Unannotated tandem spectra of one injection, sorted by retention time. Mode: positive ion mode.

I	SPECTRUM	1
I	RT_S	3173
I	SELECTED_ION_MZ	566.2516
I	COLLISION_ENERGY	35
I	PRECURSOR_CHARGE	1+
259.1362,999;
274.0713,450;
548.3709,324;
491.3814,316;
260.2352,212;
549.3050,179;
388.2656,178;
419.2412,132;
492.4608,100;
463.3360,76;
272.1031,74;
271.1111,71;
420.2593,67;
437.2216,65

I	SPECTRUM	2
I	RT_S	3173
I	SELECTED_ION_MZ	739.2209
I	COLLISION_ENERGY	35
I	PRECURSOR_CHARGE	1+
721.2476,999;
720.5298,628;
271.1495,516;
609.3508,347;
557.1226,334;
599.2564,275;
591.4766,273;
365.2282,269;
431.0778,219;
635.0798,213;
717.0031,184;
703.4720,183;
432.6974,174;
291.1037,173

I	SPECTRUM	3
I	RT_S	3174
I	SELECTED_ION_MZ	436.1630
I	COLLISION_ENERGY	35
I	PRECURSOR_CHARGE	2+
427.3347,999;
371.7817,761;
362.7747,574;
398.7754,252;
564.2337,178;
308.1700,151;
320.4205,103;
389.8342,86;
742.3021,60;
298.6396,56;
417.3692,42;
282.6552,40;
130.0184,37;
418.4943,36

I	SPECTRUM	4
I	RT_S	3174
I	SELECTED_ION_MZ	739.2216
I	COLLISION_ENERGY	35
271.1223,999;
720.6246,773;
721.2867,688;
323.2558,456;
695.4047,438;
294.8567,370;
313.0432,325;
591.4827,311;
635.0797,296;
700.7933,289;
365.1100,286;
520.0294,276;
272.3221,272;
413.3527,251

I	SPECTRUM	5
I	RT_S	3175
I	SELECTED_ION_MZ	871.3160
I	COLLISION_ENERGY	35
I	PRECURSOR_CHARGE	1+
742.2542,999;
724.4513,772;
853.3170,676;
564.2778,307;
827.3536,204;
417.2421,198;
796.4633,169;
613.4210,160;
595.2894,135;
435.4030,115;
693.3600,97;
809.1024,86;
563.3191,69;
778.4283,61

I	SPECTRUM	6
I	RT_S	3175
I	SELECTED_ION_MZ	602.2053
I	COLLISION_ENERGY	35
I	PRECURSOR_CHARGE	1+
583.4362,999;
584.3010,694;
455.5201,312;
454.5555,287;
566.3343,235;
473.2459,227;
472.3815,212;
452.9698,194;
586.6158,183;
527.1420,172;
592.8880,166;
537.4257,128;
519.0027,126;
317.2288,116

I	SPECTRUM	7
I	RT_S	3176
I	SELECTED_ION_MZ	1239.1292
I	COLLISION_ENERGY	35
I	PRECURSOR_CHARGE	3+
1178.8999,999;
1201.7638,609;
1178.1079,345;
1224.3403,329;
1186.6558,306;
1195.1381,229;
1185.0177,218;
1753.9857,210;
1196.0472,205;
1169.7087,197;
1192.0437,187;
1169.0919,162;
1156.8386,160;
1185.7747,143

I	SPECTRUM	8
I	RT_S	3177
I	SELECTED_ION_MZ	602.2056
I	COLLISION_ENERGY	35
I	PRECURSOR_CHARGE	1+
584.3479,999;
583.2286,996;
455.3344,342;
473.1326,304;
500.1304,178;
435.2897,175;
566.4528,167;
565.6130,163;
557.6230,155;
405.2932,149;
317.1483,141;
454.3164,136;
579.5277,132;
453.1910,122

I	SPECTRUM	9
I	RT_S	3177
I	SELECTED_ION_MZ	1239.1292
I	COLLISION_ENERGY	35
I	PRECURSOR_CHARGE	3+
1178.5736,999;
1224.3391,366;
1201.8857,346;
1201.1075,298;
1184.7758,246;
1195.0518,241;
1186.6417,240;
1185.6249,215;
1753.0394,180;
1195.9561,179;
1192.4993,133;
1191.7584,126;
1156.5527,125;
1169.0889,123

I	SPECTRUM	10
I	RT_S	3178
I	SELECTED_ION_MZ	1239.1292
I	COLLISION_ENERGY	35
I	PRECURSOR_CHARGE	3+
1178.3108,999;
1201.2446,701;
1223.8463,409;
1194.7950,331;
1752.9454,292;
1169.1788,281;
1191.6820,278;
1184.6541,240;
1195.7445,237;
1186.5118,189;
1156.4452,158;
1190.0823,154;
1151.9429,146;
1172.7024,130

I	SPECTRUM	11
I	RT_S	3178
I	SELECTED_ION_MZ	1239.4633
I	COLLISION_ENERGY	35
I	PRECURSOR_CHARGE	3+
1178.6289,999;
1201.4598,632;
1224.1082,373;
1185.0887,342;
1195.8037,331;
1169.3835,305;
1194.9521,195;
1753.1300,189;
1202.1051,160;
1192.1454,157;
1200.7556,146;
1156.4438,141;
1224.8986,137;
1186.8901,135

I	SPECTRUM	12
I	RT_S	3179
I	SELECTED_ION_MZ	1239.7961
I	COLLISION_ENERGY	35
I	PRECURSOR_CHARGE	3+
1178.8491,999;
1224.4211,639;
1201.2618,522;
1201.8988,458;
1169.5446,364;
1196.0503,347;
1186.7241,318;
1192.2610,314;
1178.2170,309;
1146.9990,287;
1185.6055,276;
1190.6333,274;
1206.5537,266;
1195.1627,265

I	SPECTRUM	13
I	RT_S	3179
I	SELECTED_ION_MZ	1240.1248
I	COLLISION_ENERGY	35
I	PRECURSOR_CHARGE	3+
1178.6913,999;
1202.1208,854;
1224.7693,599;
1169.6852,443;
1185.6613,335;
1179.4329,324;
1195.4680,292;
1186.7612,261;
1754.0120,235;
1196.3497,230;
1190.3732,198;
1173.1235,177;
1201.1411,172;
1157.1177,146

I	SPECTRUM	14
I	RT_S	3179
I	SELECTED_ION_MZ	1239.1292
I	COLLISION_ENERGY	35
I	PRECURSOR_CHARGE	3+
1178.3701,999;
1201.2695,863;
1223.9487,536;
1195.1107,443;
1168.9943,335;
1753.3329,251;
1189.9590,227;
1752.7150,219;
1184.8062,218;
1147.0887,206;
1218.5317,194;
1195.9226,186;
1185.6316,158;
1186.3834,151

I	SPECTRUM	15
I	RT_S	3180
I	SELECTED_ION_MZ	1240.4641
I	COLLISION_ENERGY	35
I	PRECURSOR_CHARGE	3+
1179.0491,999;
1224.9302,608;
1201.8124,522;
1202.4694,515;
1179.7927,457;
1196.2349,407;
1185.5061,317;
1169.8641,312;
1754.3322,268;
1187.3630,242;
1157.2375,214;
1219.1356,210;
1192.6228,194;
1207.3931,193

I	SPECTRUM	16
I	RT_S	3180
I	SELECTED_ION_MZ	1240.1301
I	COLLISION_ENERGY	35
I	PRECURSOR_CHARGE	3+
1178.8311,999;
1201.7583,411;
1224.7778,308;
1185.3066,223;
1754.1912,215;
1169.7678,194;
1147.0291,166;
1202.4586,154;
1168.6382,141;
1195.1172,139;
1179.9802,135;
1186.2788,133;
1207.0723,115;
1192.2031,111

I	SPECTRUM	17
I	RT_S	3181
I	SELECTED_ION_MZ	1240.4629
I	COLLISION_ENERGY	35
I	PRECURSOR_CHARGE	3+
1179.3167,999;
1201.8110,362;
1195.7087,229;
1202.4353,210;
1207.0701,201;
1224.5216,193;
1192.8411,181;
1185.4506,174;
1225.1423,173;
1186.1855,167;
1178.5139,160;
1187.0740,148;
1196.3727,125;
1754.1625,117

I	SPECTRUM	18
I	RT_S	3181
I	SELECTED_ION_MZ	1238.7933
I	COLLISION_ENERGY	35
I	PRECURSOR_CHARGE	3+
1178.2114,999;
1223.7142,925;
1195.2242,886;
1752.8649,647;
1205.9015,566;
1217.9791,548;
1184.7058,472;
1115.2976,467;
1201.4629,463;
1151.8280,451;
1146.9590,406;
1185.3306,400;
1190.0464,389;
1172.5786,379

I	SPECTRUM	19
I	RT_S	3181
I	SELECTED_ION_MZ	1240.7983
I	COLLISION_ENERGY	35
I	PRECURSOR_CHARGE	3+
1179.3452,999;
1225.1086,432;
1196.2400,409;
1169.9906,388;
1202.8204,353;
1202.1008,322;
1186.9922,251;
1193.0366,216;
1180.0566,198;
1168.5988,187;
1754.6545,172;
1164.1851,171;
1191.2175,151;
1207.8837,142

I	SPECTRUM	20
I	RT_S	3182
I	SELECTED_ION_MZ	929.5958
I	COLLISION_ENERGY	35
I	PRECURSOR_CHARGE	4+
901.3845,999;
1169.5026,275;
1191.8411,246;
1201.7532,237;
897.2126,213;
1190.2633,194;
894.3858,194;
1184.8608,175;
1206.5134,158;
1168.7345,147;
1147.0494,141;
877.0014,133;
1119.6401,128;
1152.2706,126

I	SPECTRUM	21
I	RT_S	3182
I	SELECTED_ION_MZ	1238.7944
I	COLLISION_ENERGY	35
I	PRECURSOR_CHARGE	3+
1178.1775,999;
1223.8477,394;
1201.4036,334;
1200.7949,332;
1168.8083,330;
1156.1136,213;
1185.4476,213;
1752.6877,202;
1195.2739,174;
1172.3301,173;
1186.3737,172;
1206.0103,172;
1194.6001,171;
1146.2656,150

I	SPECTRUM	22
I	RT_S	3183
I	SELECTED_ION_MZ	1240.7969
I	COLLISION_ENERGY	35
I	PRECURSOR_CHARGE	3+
1179.4163,999;
1202.5897,542;
1225.3597,320;
1180.0557,276;
1196.3148,271;
1178.7361,256;
1192.7158,255;
1185.8468,238;
1169.9774,203;
1224.6042,198;
1186.8772,191;
1187.7319,182;
1168.1019,178;
1754.2478,170

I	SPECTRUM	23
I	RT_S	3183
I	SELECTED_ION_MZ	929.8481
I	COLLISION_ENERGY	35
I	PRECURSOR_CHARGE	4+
901.5051,999;
1169.3885,310;
1201.6094,210;
1168.7715,202;
1206.6921,184;
1190.3011,180;
894.5938,175;
1192.2137,161;
1184.7087,117;
1205.9785,114;
889.1056,113;
1146.9039,109;
892.9454,108;
905.1817,108

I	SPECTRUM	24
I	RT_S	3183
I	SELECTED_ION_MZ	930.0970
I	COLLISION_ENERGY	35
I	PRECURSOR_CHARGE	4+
901.5710,999;
1169.4424,407;
1201.6938,182;
894.5065,179;
1191.9305,169;
1185.0530,155;
1206.2490,151;
1207.0627,132;
1190.1321,124;
897.4609,123;
889.3513,118;
1147.5664,81;
1190.8295,80;
893.1230,78

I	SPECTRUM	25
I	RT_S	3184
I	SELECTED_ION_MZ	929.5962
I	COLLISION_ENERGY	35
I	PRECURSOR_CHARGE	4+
901.3622,999;
1169.0641,376;
889.0477,239;
1201.4822,234;
1190.2765,223;
896.9436,215;
1163.2722,206;
1184.8362,200;
884.2787,178;
1206.8368,154;
877.2421,151;
894.3694,145;
1169.8330,145;
1146.8806,139

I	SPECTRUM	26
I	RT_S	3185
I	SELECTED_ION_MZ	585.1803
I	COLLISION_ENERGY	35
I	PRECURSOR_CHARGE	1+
567.3837,999;
437.1672,726;
566.3733,724;
455.3527,546;
452.4614,266;
348.8295,264;
541.5684,249;
511.3161,223;
419.3286,217;
575.6637,211;
438.1869,154;
509.4648,149;
259.2121,127;
568.3939,121

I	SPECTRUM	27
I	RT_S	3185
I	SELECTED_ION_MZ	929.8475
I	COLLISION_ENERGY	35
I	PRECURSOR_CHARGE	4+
901.5716,999;
1169.3531,406;
1201.3525,261;
1206.6765,242;
894.4891,194;
889.2405,188;
1184.8585,178;
918.4341,174;
892.9608,174;
1190.4645,173;
1147.4342,121;
1159.9376,107;
1191.7018,104;
884.3160,95

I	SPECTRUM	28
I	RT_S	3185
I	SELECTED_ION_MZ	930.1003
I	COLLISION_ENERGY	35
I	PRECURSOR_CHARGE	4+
901.6339,999;
1169.5507,384;
1201.7050,186;
1206.3733,167;
1184.9397,155;
889.5883,139;
894.5291,120;
1147.1943,111;
1192.4371,109;
1160.0503,107;
860.8470,98;
918.4664,98;
892.7699,94;
1191.7568,88

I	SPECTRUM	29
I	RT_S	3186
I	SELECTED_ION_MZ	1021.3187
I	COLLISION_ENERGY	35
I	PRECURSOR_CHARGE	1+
975.3102,999;
519.1902,515;
957.3369,245;
939.3495,236;
1003.1945,146;
727.2687,91;
813.3450,73;
890.1154,49;
935.4072,39;
751.3583,37;
991.2839,35;
433.1798,34;
773.2896,33

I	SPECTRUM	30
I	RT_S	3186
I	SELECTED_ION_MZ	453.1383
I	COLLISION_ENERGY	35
436.3604,999;
378.8760,542;
387.8918,275;
205.1413,273;
308.1554,241;
371.8015,204;
437.2515,121;
414.8454,112;
435.2646,64;
379.7544,60;
443.5025,42;
388.8137,41;
362.8589,32

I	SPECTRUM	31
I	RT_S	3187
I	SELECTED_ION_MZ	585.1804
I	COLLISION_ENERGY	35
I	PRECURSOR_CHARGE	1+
567.3179,999;
566.1964,555;
455.0770,378;
437.3000,311;
452.3231,164;
453.2723,148;
568.1390,131;
438.1343,130;
277.3068,128;
419.3065,124;
337.0298,123;
456.3273,117;
450.7142,111;
548.3088,109

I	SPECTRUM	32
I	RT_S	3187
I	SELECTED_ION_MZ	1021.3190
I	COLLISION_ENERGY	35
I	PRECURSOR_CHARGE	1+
975.1951,999;
519.2385,447;
939.2742,200;
957.3807,180;
1003.2538,90;
813.1832,75;
727.2465,55;
691.1893,38

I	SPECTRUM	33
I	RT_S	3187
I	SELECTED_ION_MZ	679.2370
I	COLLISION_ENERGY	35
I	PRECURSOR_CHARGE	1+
661.3809,999;
550.3336,976;
660.4161,435;
323.3096,186;
503.2009,158;
378.9509,146;
603.3896,131;
459.1555,125;
277.2987,124;
416.3199,117;
386.4482,117;
528.2960,113;
422.9937,111;
635.5380,108

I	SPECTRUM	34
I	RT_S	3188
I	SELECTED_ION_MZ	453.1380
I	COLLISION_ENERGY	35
436.3310,999;
378.9327,730;
205.0309,478;
387.8482,374;
308.0948,278;
371.9176,165;
437.2738,140;
414.7110,106;
379.8557,98;
443.5091,91;
435.2358,83;
415.5051,49;
388.7435,41;
231.0351,36

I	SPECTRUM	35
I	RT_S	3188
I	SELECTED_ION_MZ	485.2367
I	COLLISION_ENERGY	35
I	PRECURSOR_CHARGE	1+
219.1450,999;
237.2448,517;
467.2838,142;
466.3081,108;
306.2583,37

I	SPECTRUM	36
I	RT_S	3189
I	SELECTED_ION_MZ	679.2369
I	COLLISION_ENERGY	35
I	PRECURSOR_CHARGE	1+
661.4434,999;
550.2938,634;
660.5398,453;
416.2531,370;
643.4623,332;
635.2581,250;
644.5168,162;
271.1218,156;
646.1140,134;
575.4677,132;
547.2922,125;
513.0899,114;
604.2403,102;
486.3900,100

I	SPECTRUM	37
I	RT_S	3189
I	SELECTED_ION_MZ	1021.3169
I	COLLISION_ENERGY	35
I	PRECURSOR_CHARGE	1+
975.2444,999;
519.2266,387;
957.3225,222;
939.3673,181;
813.3213,80;
727.3243,56;
1003.1204,43;
921.3176,31;
313.2058,31

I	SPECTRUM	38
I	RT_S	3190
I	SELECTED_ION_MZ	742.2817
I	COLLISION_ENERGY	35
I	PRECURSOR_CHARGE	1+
724.2571,999;
417.3839,378;
595.2662,348;
649.2957,96;
399.2875,87;
577.2346,76;
706.3460,59;
613.3876,54;
435.2750,47;
271.1971,33;
612.4129,32

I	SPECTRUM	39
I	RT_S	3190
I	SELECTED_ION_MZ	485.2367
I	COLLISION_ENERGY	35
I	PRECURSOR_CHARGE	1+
219.1673,999;
237.1958,506;
467.3307,151;
466.4090,101

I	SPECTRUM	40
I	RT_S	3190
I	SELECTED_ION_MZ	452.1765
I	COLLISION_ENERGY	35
378.7530,999;
436.2552,877;
387.7381,302;
308.1278,287;
414.8232,180;
371.6906,163;
435.4880,88;
443.0075,48;
336.2007,46;
436.9396,46;
362.9040,43;
433.2731,42;
388.4054,41;
179.0263,40

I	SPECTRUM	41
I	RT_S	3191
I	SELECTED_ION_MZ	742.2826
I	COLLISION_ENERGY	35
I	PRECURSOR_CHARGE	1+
724.3015,999;
417.3298,404;
595.2396,344;
649.3770,97;
706.4256,80;
399.3595,74;
577.3074,68;
613.2881,50;
435.3629,37;
271.1553,34

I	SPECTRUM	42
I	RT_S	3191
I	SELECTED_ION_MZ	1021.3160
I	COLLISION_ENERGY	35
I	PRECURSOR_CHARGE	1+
975.2435,999;
519.1608,450;
957.2679,256;
939.2511,210;
813.2415,85;
976.4009,52;
709.3398,43;
1003.2042,39;
691.2762,39;
727.4951,35;
921.3953,33

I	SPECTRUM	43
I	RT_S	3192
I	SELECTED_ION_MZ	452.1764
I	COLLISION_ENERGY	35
378.8263,999;
436.2422,762;
387.6986,332;
308.0456,297;
371.7387,135;
414.6552,118;
336.1061,74;
415.2812,49;
433.3357,49;
388.3462,47;
443.4056,36;
370.4145,35;
179.0063,32;
435.2848,31

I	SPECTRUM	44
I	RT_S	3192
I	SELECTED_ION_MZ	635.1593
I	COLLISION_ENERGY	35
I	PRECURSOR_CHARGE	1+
255.0749,999;
503.1938,903;
417.1660,56;
459.2207,36;
549.0731,33;
616.3306,32

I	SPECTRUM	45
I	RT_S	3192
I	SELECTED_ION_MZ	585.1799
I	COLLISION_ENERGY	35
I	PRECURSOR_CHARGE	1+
568.3741,999;
567.3777,466;
549.4373,386;
457.2477,370;
407.0684,329;
432.2037,219;
374.9487,175;
231.1077,164;
389.2259,157;
531.4216,133;
205.1281,132;
285.1959,132;
248.9520,129;
438.4785,123

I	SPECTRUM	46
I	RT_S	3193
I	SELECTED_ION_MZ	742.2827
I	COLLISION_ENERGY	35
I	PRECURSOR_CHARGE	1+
724.3015,999;
417.2738,445;
595.2789,337;
725.3979,335;
418.3146,98;
649.3330,86;
596.3537,85;
399.1909,72;
577.3129,63;
706.3848,52;
613.2931,48;
435.3756,46;
650.3978,30

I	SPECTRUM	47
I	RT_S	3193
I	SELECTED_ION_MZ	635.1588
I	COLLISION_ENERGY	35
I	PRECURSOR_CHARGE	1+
255.0665,999;
503.2162,881;
417.1330,58;
549.1092,39;
459.1877,33

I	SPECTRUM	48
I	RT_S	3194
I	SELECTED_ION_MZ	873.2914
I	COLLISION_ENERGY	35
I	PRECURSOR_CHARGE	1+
726.3462,999;
854.5693,924;
744.4067,892;
743.3915,807;
725.3753,802;
855.5059,588;
564.3411,440;
565.3035,438;
566.4894,382;
597.3904,369;
828.3484,369;
811.3344,327;
435.3599,301;
615.3466,288

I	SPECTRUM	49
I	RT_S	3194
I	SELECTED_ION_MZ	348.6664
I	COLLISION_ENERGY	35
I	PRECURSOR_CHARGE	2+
538.3423,999;
129.9578,725;
158.9781,603;
340.0870,473;
550.3704,387;
265.2209,233;
311.2797,223;
284.1128,205;
274.0722,197;
565.3366,181;
142.0220,160;
567.3648,138;
539.3859,135;
274.8244,94

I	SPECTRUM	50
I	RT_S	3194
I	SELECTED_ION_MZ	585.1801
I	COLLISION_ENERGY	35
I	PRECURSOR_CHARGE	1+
568.3293,999;
567.3860,840;
407.0336,365;
231.1355,285;
424.7610,238;
454.1605,223;
577.0817,202;
388.8791,198;
457.3957,185;
439.3751,179;
550.2365,154;
353.2471,145;
374.6691,140;
424.0183,139

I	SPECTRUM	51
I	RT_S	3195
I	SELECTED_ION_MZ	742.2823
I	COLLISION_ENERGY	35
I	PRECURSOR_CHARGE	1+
724.3242,999;
417.2977,420;
725.4156,344;
595.3096,344;
649.3062,95;
596.3566,95;
418.2763,90;
399.3087,74;
706.3397,54;
613.3366,53;
577.3419,51;
435.3130,48;
650.4238,46

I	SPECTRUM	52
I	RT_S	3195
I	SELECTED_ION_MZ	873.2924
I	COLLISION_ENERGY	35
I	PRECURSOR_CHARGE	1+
743.3588,999;
744.4343,883;
726.4088,835;
855.4244,813;
725.0230,760;
854.3967,709;
565.3629,633;
615.4343,555;
597.3607,402;
566.3296,396;
614.4523,290;
828.4418,283;
564.2887,219;
725.7044,202

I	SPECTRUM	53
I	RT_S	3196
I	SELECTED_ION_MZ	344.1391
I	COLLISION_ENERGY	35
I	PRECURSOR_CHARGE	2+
299.6627,999;
335.4703,557;
244.5447,544;
283.6677,142;
566.3019,132;
558.3497,91;
291.1492,51;
279.6677,50;
130.0330,49;
308.0888,45;
325.3422,45;
257.6104,45;
326.4656,44;
245.1911,43

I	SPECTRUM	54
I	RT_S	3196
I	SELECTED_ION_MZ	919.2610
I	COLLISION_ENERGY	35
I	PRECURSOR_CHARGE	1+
889.0308,999;
271.1060,241;
901.3589,153;
433.3322,103;
900.3075,78;
617.0056,61;
323.1216,54;
840.1871,52;
789.5861,49;
809.3177,48;
788.9008,45;
906.6878,38;
886.6932,33;
736.2803,33

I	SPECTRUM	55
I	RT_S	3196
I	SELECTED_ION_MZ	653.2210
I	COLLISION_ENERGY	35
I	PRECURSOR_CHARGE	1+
272.0916,999;
271.0887,998;
520.1550,929;
521.2461,298;
519.2601,290;
325.1662,178;
273.0916,160;
635.3989,115;
566.2541,66;
634.5798,61;
433.2361,49;
609.4262,45;
434.0433,43;
404.2318,38

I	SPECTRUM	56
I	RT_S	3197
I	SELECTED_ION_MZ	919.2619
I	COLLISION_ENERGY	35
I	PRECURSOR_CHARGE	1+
889.2834,999;
271.0369,177;
901.3979,163;
771.3056,153;
886.5374,107;
900.5181,100;
433.1684,100;
757.3248,82;
789.3353,79;
856.3254,71;
337.0711,63;
875.6967,59;
617.2512,53;
323.0630,51

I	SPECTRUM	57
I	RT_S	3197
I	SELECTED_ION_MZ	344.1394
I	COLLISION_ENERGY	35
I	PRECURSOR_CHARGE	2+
299.6818,999;
244.5710,588;
335.4570,499;
566.2429,143;
283.7211,142;
558.3250,85;
312.6390,72;
129.9583,58;
325.2802,54;
308.1517,49;
326.3903,42;
279.5753,40;
257.5155,38;
291.0074,33

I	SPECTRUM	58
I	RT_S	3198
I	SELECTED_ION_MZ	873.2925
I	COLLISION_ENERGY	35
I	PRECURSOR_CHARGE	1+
744.3037,999;
726.2639,769;
855.4152,679;
615.3722,364;
597.2487,287;
856.4833,255;
727.4387,240;
745.4183,173;
829.3751,140;
566.3836,124;
743.1944,101;
533.3201,98;
598.3698,91;
616.3405,78

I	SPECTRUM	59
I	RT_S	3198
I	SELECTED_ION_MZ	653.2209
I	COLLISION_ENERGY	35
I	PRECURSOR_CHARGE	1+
271.0743,999;
272.1228,962;
520.1779,959;
519.1226,237;
521.1754,189;
273.1288,169;
566.2201,92;
325.1977,88;
434.1147,87;
635.3068,87;
634.5233,68;
323.2021,52;
404.2904,48;
432.9822,41

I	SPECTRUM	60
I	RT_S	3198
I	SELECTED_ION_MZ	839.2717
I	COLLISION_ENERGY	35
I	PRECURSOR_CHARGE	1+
820.4518,999;
271.0524,745;
795.5887,737;
521.2715,542;
520.2603,463;
821.5961,421;
763.4958,418;
445.0668,410;
663.3182,304;
271.8799,284;
758.9243,240;
589.1669,239;
764.3328,232;
718.0013,231

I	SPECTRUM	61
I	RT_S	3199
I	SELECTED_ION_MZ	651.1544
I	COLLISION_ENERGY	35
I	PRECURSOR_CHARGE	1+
271.0861,999;
519.1877,637;
433.1508,52;
565.2188,48;
475.3067,34;
403.1755,31

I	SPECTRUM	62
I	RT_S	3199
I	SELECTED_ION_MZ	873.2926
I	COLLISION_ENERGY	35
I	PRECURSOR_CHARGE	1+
744.3295,999;
855.3568,860;
726.3008,838;
615.2617,344;
597.2891,340;
727.4026,319;
856.5096,196;
566.5457,166;
565.6098,159;
745.4687,149;
616.3130,121;
743.5982,119;
829.2130,105;
837.1777,100

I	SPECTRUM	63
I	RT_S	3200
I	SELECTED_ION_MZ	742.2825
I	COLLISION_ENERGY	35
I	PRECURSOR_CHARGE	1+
726.4176,999;
725.2634,696;
417.2916,270;
597.3558,240;
418.2970,232;
596.3346,197;
651.3761,88;
419.3328,87;
578.2366,79;
579.2263,55;
400.3840,54;
650.4174,49;
399.3343,41;
708.4766,39

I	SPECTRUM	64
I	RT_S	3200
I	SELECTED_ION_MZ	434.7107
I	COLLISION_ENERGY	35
234.0854,999;
310.2969,397;
425.7570,252;
328.2288,232;
308.1758,56;
177.0356,53

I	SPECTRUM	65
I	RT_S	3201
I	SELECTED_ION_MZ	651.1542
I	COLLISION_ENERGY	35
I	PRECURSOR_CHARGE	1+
271.1902,999;
519.2534,609;
433.2448,58;
565.1357,58;
403.2515,33

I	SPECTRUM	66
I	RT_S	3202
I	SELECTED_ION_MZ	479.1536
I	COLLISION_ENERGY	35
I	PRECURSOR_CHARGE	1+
231.1555,999;
461.2280,811;
315.2769,490;
470.2931,449;
460.3777,428;
435.4114,291;
331.1826,236;
308.3735,225;
451.4159,215;
314.2194,195;
332.2897,188;
357.3214,185;
333.3613,182;
316.3200,171

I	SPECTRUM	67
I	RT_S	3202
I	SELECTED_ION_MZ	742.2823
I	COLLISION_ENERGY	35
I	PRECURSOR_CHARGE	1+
725.3222,999;
726.4126,929;
597.2746,299;
417.2731,279;
418.2915,259;
596.3064,213;
650.3904,103;
400.2025,97;
708.3372,84;
651.4164,84;
419.3815,78;
595.6288,67;
707.4410,67;
579.4537,65

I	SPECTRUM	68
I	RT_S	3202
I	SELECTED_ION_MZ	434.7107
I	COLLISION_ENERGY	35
234.1080,999;
310.2594,433;
328.2243,214;
425.7357,210;
308.1240,58;
177.0248,57;
326.2710,38

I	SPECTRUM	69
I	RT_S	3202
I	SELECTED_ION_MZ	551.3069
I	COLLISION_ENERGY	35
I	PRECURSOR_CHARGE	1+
533.3654,999;
534.3996,939;
323.2702,458;
397.3476,423;
489.4158,309;
516.3566,297;
507.4742,258;
343.3537,118;
380.2490,108;
345.3005,95;
406.4560,77;
306.2863,71;
472.3306,71;
363.2829,69

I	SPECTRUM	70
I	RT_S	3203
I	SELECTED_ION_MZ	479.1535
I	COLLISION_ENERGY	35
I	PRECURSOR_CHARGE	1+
231.1473,999;
461.3154,886;
462.9339,418;
460.3314,378;
175.0297,316;
447.1638,304;
308.0429,291;
470.0575,275;
332.3404,254;
443.2377,251;
435.1674,248;
375.3253,199;
315.2856,172;
432.7702,146

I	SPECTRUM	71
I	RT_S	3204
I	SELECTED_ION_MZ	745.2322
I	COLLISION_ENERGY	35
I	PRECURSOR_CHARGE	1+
271.0968,999;
726.3447,593;
433.2036,294;
597.2880,127;
417.3014,107;
583.3438,72;
727.3647,70;
418.3494,64;
419.3532,56;
708.3950,48;
651.5062,44;
579.3302,37;
596.5291,34

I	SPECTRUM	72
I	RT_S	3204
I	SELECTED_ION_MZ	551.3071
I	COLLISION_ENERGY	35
534.3772,999;
533.3456,839;
323.2262,410;
397.2933,398;
489.4169,285;
507.5915,231;
516.4686,230;
506.9196,96;
389.4100,84;
380.3077,78;
472.4808,73;
343.4125,70;
363.3936,67;
253.1473,64

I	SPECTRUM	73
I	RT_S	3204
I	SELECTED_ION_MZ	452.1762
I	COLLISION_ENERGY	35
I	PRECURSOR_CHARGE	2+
378.8861,999;
436.3802,882;
387.9302,394;
308.1912,239;
371.8446,165;
414.8755,158;
443.6202,99;
596.3112,76;
564.3267,65;
467.2856,60;
435.2018,55;
314.4292,42;
336.2613,41;
379.9078,40

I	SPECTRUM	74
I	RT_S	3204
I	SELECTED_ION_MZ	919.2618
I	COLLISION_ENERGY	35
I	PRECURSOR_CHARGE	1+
889.1524,999;
901.1942,191;
271.0843,163;
433.2382,147;
890.2002,76;
617.0726,43;
354.9421,32;
439.4856,31

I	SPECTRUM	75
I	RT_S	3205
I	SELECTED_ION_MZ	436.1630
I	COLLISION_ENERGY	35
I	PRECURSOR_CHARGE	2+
371.7570,999;
362.8168,425;
414.2418,418;
398.7840,345;
308.1913,273;
427.4294,264;
564.2629,246;
234.0466,240;
417.2588,131;
426.4001,122;
235.1671,102;
320.2764,93;
310.3992,84;
334.3099,79

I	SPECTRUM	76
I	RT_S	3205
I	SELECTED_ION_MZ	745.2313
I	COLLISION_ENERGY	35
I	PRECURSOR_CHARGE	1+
271.0903,999;
433.1394,372;
726.2928,366;
583.2620,77;
597.3941,59;
727.4189,54;
418.3993,51;
417.3534,49;
419.3910,40;
651.3301,37

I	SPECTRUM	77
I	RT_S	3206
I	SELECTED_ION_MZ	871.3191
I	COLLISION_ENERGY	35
742.3846,999;
724.4362,856;
417.2529,511;
853.5389,499;
435.2938,405;
564.4331,399;
613.2700,395;
741.7090,253;
796.4018,197;
595.2493,170;
852.3970,144;
827.7053,98;
563.5959,98;
680.4022,70

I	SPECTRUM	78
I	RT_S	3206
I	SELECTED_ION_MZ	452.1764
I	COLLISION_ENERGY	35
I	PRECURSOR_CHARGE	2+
378.8457,999;
436.3423,845;
387.8377,383;
308.1239,281;
371.8958,162;
414.8582,158;
596.2692,92;
443.4914,62;
467.2572,58;
564.3006,53;
435.3656,41

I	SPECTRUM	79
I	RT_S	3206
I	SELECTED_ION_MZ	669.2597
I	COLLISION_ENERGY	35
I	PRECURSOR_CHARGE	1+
651.4031,999;
548.3755,380;
473.3085,212;
433.3802,201;
625.4534,195;
491.2739,192;
316.1970,189;
360.1312,180;
607.3629,156;
310.2353,151;
540.3972,140;
520.5018,130;
522.3763,130;
327.2949,94

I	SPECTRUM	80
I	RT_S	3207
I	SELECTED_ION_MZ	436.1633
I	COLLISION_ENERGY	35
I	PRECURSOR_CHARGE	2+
371.7700,999;
362.8036,414;
414.2567,373;
398.7218,353;
427.4409,215;
308.1609,200;
564.2467,198;
417.2986,125;
234.1528,113;
426.4439,96;
298.5698,73;
320.1662,68;
129.9825,66;
418.2376,58

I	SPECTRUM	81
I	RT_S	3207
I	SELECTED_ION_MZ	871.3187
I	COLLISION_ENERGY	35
742.3981,999;
853.4741,874;
724.5081,603;
417.1854,594;
564.3643,432;
613.3623,361;
827.3956,337;
435.0403,194;
741.7001,161;
796.2960,150;
595.3350,130;
723.8690,116;
546.5766,112;
852.4125,111

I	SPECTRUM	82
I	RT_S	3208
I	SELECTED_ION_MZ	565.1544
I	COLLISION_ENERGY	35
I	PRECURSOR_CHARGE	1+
271.1384,999;
433.0798,479;
435.2795,77;
546.4872,55;
403.2320,35;
547.3898,33

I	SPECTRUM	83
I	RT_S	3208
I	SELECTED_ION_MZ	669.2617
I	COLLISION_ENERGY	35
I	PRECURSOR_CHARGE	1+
651.2836,999;
548.2421,307;
625.4656,206;
360.2118,176;
522.3120,171;
473.3678,160;
316.1832,151;
310.2520,151;
540.3487,149;
433.2610,140;
491.5366,125;
520.3982,112;
362.3027,108;
318.3405,96

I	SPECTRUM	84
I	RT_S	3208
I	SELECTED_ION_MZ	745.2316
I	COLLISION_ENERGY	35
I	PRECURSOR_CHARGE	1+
271.0859,999;
272.0705,283;
433.1038,275;
434.1530,116;
727.2819,70;
583.3106,57;
584.3192,54

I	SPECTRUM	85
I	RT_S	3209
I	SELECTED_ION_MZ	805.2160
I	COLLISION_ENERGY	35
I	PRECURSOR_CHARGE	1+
519.1885,999;
271.1025,814;
433.0290,81;
557.3007,57;
475.1808,56;
501.2013,43;
787.3615,42;
313.0570,31

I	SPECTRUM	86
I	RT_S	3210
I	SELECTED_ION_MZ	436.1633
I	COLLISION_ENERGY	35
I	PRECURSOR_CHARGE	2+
371.8727,999;
362.9586,368;
398.8982,294;
363.8017,276;
414.4648,249;
372.7899,248;
308.0885,218;
428.2854,173;
427.4536,164;
564.1993,149;
399.8163,81;
566.3962,79;
320.3519,75;
334.2205,74

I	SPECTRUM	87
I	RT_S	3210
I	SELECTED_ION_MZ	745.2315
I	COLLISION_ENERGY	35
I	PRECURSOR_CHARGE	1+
271.0458,999;
272.1404,473;
433.1060,337;
434.0950,183;
583.2871,50;
727.4932,49;
584.2751,46;
313.1449,42;
728.4395,37

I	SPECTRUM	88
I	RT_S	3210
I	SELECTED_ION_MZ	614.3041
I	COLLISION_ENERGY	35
596.3713,999;
595.3898,937;
467.2562,637;
441.1938,358;
581.5257,291;
459.2967,268;
578.1387,226;
604.6663,226;
435.3046,219;
605.5902,192;
569.7049,191;
442.1816,164;
538.6229,144;
562.2766,137

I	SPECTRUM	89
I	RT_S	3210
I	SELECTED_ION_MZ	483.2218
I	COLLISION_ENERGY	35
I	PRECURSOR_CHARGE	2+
465.3305,999;
464.3835,551;
420.4823,218;
437.5389,217;
235.2109,189;
418.2928,166;
447.4442,153;
217.0821,135;
421.3612,117;
466.3128,103;
423.2216,89;
439.4113,86;
459.7564,78;
403.3495,77

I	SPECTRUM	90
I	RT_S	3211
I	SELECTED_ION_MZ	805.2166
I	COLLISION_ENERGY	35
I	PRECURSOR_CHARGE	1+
519.2230,999;
271.1546,832;
433.2034,104;
557.3542,66;
787.3727,51;
475.1801,45

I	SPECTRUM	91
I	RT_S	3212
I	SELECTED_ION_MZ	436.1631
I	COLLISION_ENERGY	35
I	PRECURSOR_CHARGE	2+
371.8535,999;
362.8891,356;
414.4189,352;
398.9454,332;
308.1514,301;
564.2845,250;
427.4362,221;
363.7975,135;
320.3997,124;
372.7520,109;
565.3032,76;
298.8441,70;
417.2774,69;
418.4046,54

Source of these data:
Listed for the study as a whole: Petroselinum crispum, blank sample
Acquired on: LTQ-FT (Thermo Fisher Scientific)
Sample: treatment: cultivation shelf grown; tissue: root; organism: Petroselinum crispum; cultivar: Paramount
Title: LC-MS analysis of parsley
